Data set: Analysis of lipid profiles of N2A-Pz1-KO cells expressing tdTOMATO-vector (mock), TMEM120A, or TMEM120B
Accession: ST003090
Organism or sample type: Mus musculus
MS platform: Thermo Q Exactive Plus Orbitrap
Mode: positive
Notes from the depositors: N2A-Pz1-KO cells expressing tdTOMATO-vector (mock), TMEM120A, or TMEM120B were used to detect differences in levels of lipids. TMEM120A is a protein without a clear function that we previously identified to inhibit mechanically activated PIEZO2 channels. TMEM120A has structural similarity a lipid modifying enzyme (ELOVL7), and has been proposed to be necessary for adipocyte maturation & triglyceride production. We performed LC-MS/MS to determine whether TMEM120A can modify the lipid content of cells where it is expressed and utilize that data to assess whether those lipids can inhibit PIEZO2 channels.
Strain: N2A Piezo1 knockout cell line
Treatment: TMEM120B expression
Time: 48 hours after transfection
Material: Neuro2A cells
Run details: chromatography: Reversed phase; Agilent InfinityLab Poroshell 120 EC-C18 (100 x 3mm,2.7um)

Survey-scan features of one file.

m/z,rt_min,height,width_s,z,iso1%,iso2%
555.8889,6.15,1.8e5,142,-,-,-
425.1562,6.53,2.9e5,15,1,23,4
420.2008,6.53,1.6e5,12,-,-,-
403.1746,6.54,1.5e5,16,-,-,-
658.3914,6.57,1.2e5,12,1,36,-
448.2128,6.61,1.2e5,10,1,27,-
460.2684,6.61,5.6e5,11,1,29,4
425.1352,6.61,2.4e5,12,1,27,-
418.2214,6.61,2.4e5,12,1,30,-
385.1638,6.61,1.1e5,13,1,27,-
378.2115,6.61,9.7e4,12,1,24,-
369.1689,6.61,9.6e4,11,1,27,-
354.9393,6.62,2.2e5,59,-,-,-
332.9938,6.63,2.2e5,59,-,-,-
445.2324,6.63,1.6e5,13,-,-,-
500.2803,6.63,1.5e5,12,1,29,-
446.2528,6.63,1.4e5,12,1,33,-
476.2907,6.64,1.2e5,12,-,-,-
389.1860,6.65,1.5e5,12,-,-,-
430.2024,6.66,1.4e5,12,-,-,-
446.2372,6.67,8.7e4,33,-,-,-
319.1857,6.68,7.1e5,11,-,-,-
302.1592,6.69,3.0e5,11,1,16,-
324.1410,6.69,1.1e5,12,-,-,-
389.2637,6.70,1.9e5,12,1,23,-
320.1890,6.70,9.8e4,12,-,-,-
403.2796,6.71,1.1e5,11,1,24,-
360.9562,6.72,1.0e5,77,-,-,-
466.1747,6.75,3.0e5,12,1,22,-
350.9664,6.75,9.3e4,63,-,-,-
348.9661,6.76,3.0e5,59,-,-,-
449.1481,6.76,1.3e5,12,1,25,-
348.3101,6.86,1.6e5,12,1,19,-
370.9116,6.87,2.0e5,61,-,-,-
520.2640,6.89,1.0e5,14,1,22,-
316.2841,6.95,8.6e4,19,-,-,-
311.1848,6.96,2.8e5,12,-,-,-
456.2349,6.97,1.3e5,15,1,27,-
318.2994,6.98,6.7e5,12,1,20,-
356.2788,7.02,1.1e5,12,1,24,-
317.2841,7.03,5.7e5,12,1,13,68
370.2945,7.03,1.0e5,13,1,28,-
362.2873,7.04,2.8e5,13,1,20,-
361.2908,7.06,1.4e5,12,1,18,39
420.2009,7.06,1.8e5,12,1,25,-
414.1121,7.17,1.1e5,50,-,-,-
327.0075,7.18,7.3e5,55,1,11,-
331.0017,7.18,2.2e5,52,1,11,12
416.1092,7.19,1.0e5,46,-,-,-
686.4229,7.23,1.1e5,12,1,44,-
332.2960,7.33,3.2e5,41,1,22,-
416.2423,7.34,3.6e5,45,1,26,-
306.2633,7.36,9.7e4,65,-,-,-
488.2999,7.37,2.8e5,12,1,33,-
361.1831,7.37,8.6e4,30,-,-,-
403.2301,7.38,2.3e5,48,-,-,-
516.3313,7.38,7.3e5,12,1,34,6
437.1926,7.38,4.9e5,11,1,28,5
333.1519,7.38,3.7e5,55,1,7,-
446.2529,7.38,9.2e4,12,1,30,-
331.2996,7.38,8.5e4,37,-,-,-
317.1716,7.38,8.4e4,16,1,22,-
344.2788,7.38,8.3e4,13,1,21,-
528.3117,7.39,1.2e5,11,1,28,-
324.2739,7.44,2.0e5,57,-,-,-
301.2844,7.44,8.8e4,11,-,-,-
307.2473,7.44,2.4e5,57,-,-,-
354.2843,7.47,2.5e5,50,-,-,-
358.2219,7.51,8.4e4,46,-,-,-
388.3050,7.63,1.4e5,12,1,25,-
409.1744,7.67,4.6e5,10,1,21,-
474.2973,7.67,3.7e5,11,1,26,-
343.2949,7.67,2.7e5,16,1,20,-
431.2186,7.67,1.9e5,21,-,-,-
432.2500,7.67,1.9e5,12,1,25,-
365.2769,7.67,1.1e5,12,-,-,-
404.2190,7.68,2.7e5,12,-,-,-
488.3129,7.69,3.9e5,12,1,30,6
410.2400,7.69,1.1e5,22,1,15,-
512.3341,7.70,1.1e5,11,1,25,-
448.2324,7.71,9.7e4,12,-,-,-
484.2535,7.74,3.1e5,19,1,27,-
332.2789,7.74,8.3e4,30,-,-,-
382.3156,7.75,3.6e5,43,1,22,-
554.3317,7.75,8.9e4,17,1,32,-
409.2366,7.76,3.6e5,23,-,-,-
305.2873,7.76,1.7e5,18,-,-,-
440.2764,7.77,2.9e5,12,1,26,-
455.3868,7.80,2.9e5,13,1,28,-
616.1756,7.80,2.6e5,13,-,-,-
320.2426,7.80,1.3e5,34,-,-,-
302.3048,7.81,4.9e5,12,1,19,-
441.3713,7.81,1.3e5,12,1,24,-
469.4026,7.82,2.0e5,12,1,26,-
370.2944,7.82,1.8e5,17,1,22,-
311.1257,7.82,1.6e5,16,-,-,-
617.1791,7.82,9.7e4,15,1,24,-
322.2581,7.85,2.6e5,42,1,19,-
470.3023,7.85,8.7e4,10,-,-,-
305.2317,7.86,1.5e5,26,1,19,-
327.2134,7.88,1.1e5,38,-,-,-
332.1190,7.92,1.2e5,5,-,-,-
437.3728,7.94,1.6e5,13,-,-,-
303.1414,7.94,1.1e5,25,-,-,-
344.1039,7.95,1.2e5,11,1,23,-
446.9202,7.95,8.3e4,21,-,-,-
310.2006,7.96,2.4e5,26,-,-,-
360.3271,7.96,1.2e5,27,1,26,-
330.2632,7.96,1.1e5,12,-,-,-
372.1351,7.96,9.5e4,11,-,-,-
428.1979,7.97,5.6e5,11,1,29,5
302.1381,7.97,4.2e5,27,-,-,-
349.0591,7.97,1.4e5,12,-,-,-
414.1820,7.98,5.9e5,12,1,26,4
307.0934,7.98,4.3e5,27,-,-,-
435.8848,7.98,1.1e5,20,-,-,-
330.1693,7.98,9.9e4,25,-,-,-
415.3239,7.98,9.1e4,13,-,-,-
450.8721,7.99,7.7e5,22,-,-,-
477.9422,7.99,2.6e5,24,-,-,-
436.8785,8.00,2.3e5,23,1,12,-
455.8695,8.01,1.3e5,19,-,-,-
414.3205,8.02,3.2e5,15,-,-,-
308.0968,8.02,8.8e4,23,-,-,-
468.8433,8.02,1.1e5,20,-,-,-
470.8404,8.02,9.3e4,21,-,-,-
445.9168,8.03,7.1e5,22,-,-,-
453.8725,8.04,1.6e5,22,-,-,-
436.2390,8.04,8.6e4,17,-,-,-
451.9079,8.05,5.0e5,23,-,-,-
475.9452,8.05,3.5e5,22,-,-,-
431.8907,8.05,2.8e5,24,-,-,-
450.9142,8.06,1.2e5,21,-,-,-
429.8938,8.07,1.6e5,21,-,-,-
458.8603,8.07,1.5e5,20,-,-,-
542.3079,8.07,1.3e5,24,-,-,-
331.1872,8.08,2.3e5,11,1,19,-
466.2919,8.08,1.9e5,18,-,-,-
479.9393,8.08,1.3e5,21,-,-,-
450.2546,8.08,9.5e4,19,-,-,-
456.8632,8.09,5.5e5,22,-,-,-
442.3364,8.09,1.6e5,12,-,-,-
453.9049,8.09,1.4e5,21,-,-,-
451.8755,8.09,8.3e4,23,-,-,-
332.3304,8.10,7.3e5,12,1,26,-
473.9482,8.11,1.8e5,24,-,-,-
441.3330,8.12,4.5e5,12,-,-,-
338.2893,8.12,1.1e5,20,-,-,-
500.2609,8.14,2.1e5,20,1,24,-
374.1953,8.14,1.9e5,20,-,-,-
381.1091,8.14,1.4e5,18,-,-,-
367.1419,8.14,1.2e5,19,-,-,-
416.2423,8.14,7.9e5,21,1,29,5
318.2996,8.15,1.5e5,21,-,-,-
389.2142,8.17,4.0e5,21,-,-,-
707.2812,8.17,2.5e5,15,1,48,14
446.2802,8.17,1.8e5,19,-,-,-
432.2645,8.18,2.6e5,19,-,-,-
553.2763,8.18,1.7e5,13,-,-,-
460.2929,8.19,1.1e5,9,-,-,-
310.2343,8.20,2.8e5,10,1,15,-
304.2476,8.20,9.8e4,13,-,-,-
335.1645,8.20,9.7e4,13,-,-,-
350.1721,8.21,2.3e5,10,1,19,31
330.2090,8.22,1.9e5,16,1,18,10
497.2694,8.23,3.8e5,19,-,-,-
357.1463,8.24,1.0e5,14,-,-,-
380.3361,8.24,8.5e4,16,-,-,-
365.2078,8.25,1.2e5,13,1,28,-
336.2818,8.25,8.3e4,28,-,-,-
422.3831,8.27,1.7e5,13,1,27,-
518.2481,8.27,1.4e5,13,1,25,-
353.3083,8.27,2.3e5,19,-,-,-
378.3568,8.30,5.6e5,16,-,-,-
436.3988,8.31,1.0e5,16,-,-,-
361.2721,8.33,6.4e5,12,1,26,5
301.1767,8.33,3.8e5,13,1,22,-
392.3724,8.33,2.2e5,15,1,35,-
335.2784,8.34,4.0e5,18,-,-,-
379.3601,8.34,1.4e5,16,-,-,-
336.3100,8.34,2.2e5,13,-,-,-
341.0931,8.34,1.1e5,14,-,-,-
364.3411,8.34,9.4e4,17,1,32,-
664.4616,8.34,9.1e4,13,-,-,-
465.2602,8.34,8.7e4,10,-,-,-
313.2340,8.35,6.6e5,17,1,21,-
483.2707,8.35,1.9e5,11,-,-,-
357.2604,8.36,1.8e5,19,-,-,-
440.3361,8.36,1.1e5,9,-,-,-
417.3393,8.37,1.6e5,14,-,-,-
630.1909,8.37,1.5e5,15,-,-,-
484.3835,8.37,1.3e5,10,-,-,-
576.4095,8.37,1.3e5,13,-,-,-
358.3672,8.38,2.7e5,10,-,-,-
302.2682,8.39,6.2e5,18,-,-,-
440.3574,8.39,2.1e5,8,1,28,-
315.1948,8.39,1.6e5,13,1,23,-
725.3492,8.40,4.0e5,12,1,48,-
631.1940,8.40,8.9e4,6,-,-,-
446.3105,8.40,8.7e4,20,-,-,-
